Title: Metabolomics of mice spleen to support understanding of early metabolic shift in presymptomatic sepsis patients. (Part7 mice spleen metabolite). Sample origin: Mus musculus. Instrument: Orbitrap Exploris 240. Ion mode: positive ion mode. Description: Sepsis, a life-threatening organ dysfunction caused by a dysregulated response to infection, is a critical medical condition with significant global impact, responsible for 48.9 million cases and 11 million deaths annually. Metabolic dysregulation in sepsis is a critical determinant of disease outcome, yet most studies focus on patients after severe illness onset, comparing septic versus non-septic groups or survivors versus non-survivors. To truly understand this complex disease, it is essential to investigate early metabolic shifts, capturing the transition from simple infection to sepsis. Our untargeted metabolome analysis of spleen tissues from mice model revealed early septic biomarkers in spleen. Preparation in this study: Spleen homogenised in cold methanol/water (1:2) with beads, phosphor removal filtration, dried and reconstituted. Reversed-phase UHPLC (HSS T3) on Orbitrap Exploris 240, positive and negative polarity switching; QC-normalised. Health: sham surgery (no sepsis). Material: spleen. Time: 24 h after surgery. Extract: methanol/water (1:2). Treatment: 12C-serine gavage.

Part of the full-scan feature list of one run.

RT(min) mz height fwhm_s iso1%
1.20 177.087 1.2e6 3 6
1.20 120.102 1.1e6 3 -
1.20 118.086 7.5e5 3 -
1.20 73.969 3.8e5 12 -
1.20 247.058 3.6e5 3 -
1.20 204.098 2.7e5 3 -
1.20 132.066 2.5e5 3 -
1.20 159.076 2.4e5 3 -
1.20 275.044 1.6e5 3 -
1.20 187.071 1.4e5 2 -
1.21 192.123 1.1e6 3 11
1.21 84.044 9.9e5 5 5
1.21 116.071 8.7e5 3 -
1.21 158.092 6.3e5 3 -
1.21 176.116 6.0e5 3 -
1.21 221.077 3.6e5 4 -
1.21 157.108 3.4e5 3 -
1.21 76.076 2.7e5 3 -
1.21 313.310 1.6e5 299 -
1.21 357.027 1.2e5 3 -
1.22 170.092 1.3e6 3 -
1.22 102.055 9.5e5 4 6
1.22 157.170 8.7e5 3 10
1.22 247.985 4.8e5 3 -
1.22 284.135 4.2e5 3 -
1.22 198.124 3.7e5 3 -
1.22 332.193 3.6e5 3 -
1.22 191.066 3.3e5 3 -
1.22 125.001 2.6e5 3 -
1.22 153.092 1.9e5 2 -
1.22 166.114 1.7e5 3 -
1.22 124.087 1.5e5 3 -
1.23 207.098 1.0e6 3 -
1.23 234.108 7.0e5 4 -
1.23 89.964 5.2e5 10 -
1.23 198.097 4.3e5 6 -
1.23 104.071 3.7e5 3 -
1.23 69.045 3.7e5 4 -
1.23 270.120 3.5e5 3 -
1.23 189.087 1.5e5 2 -
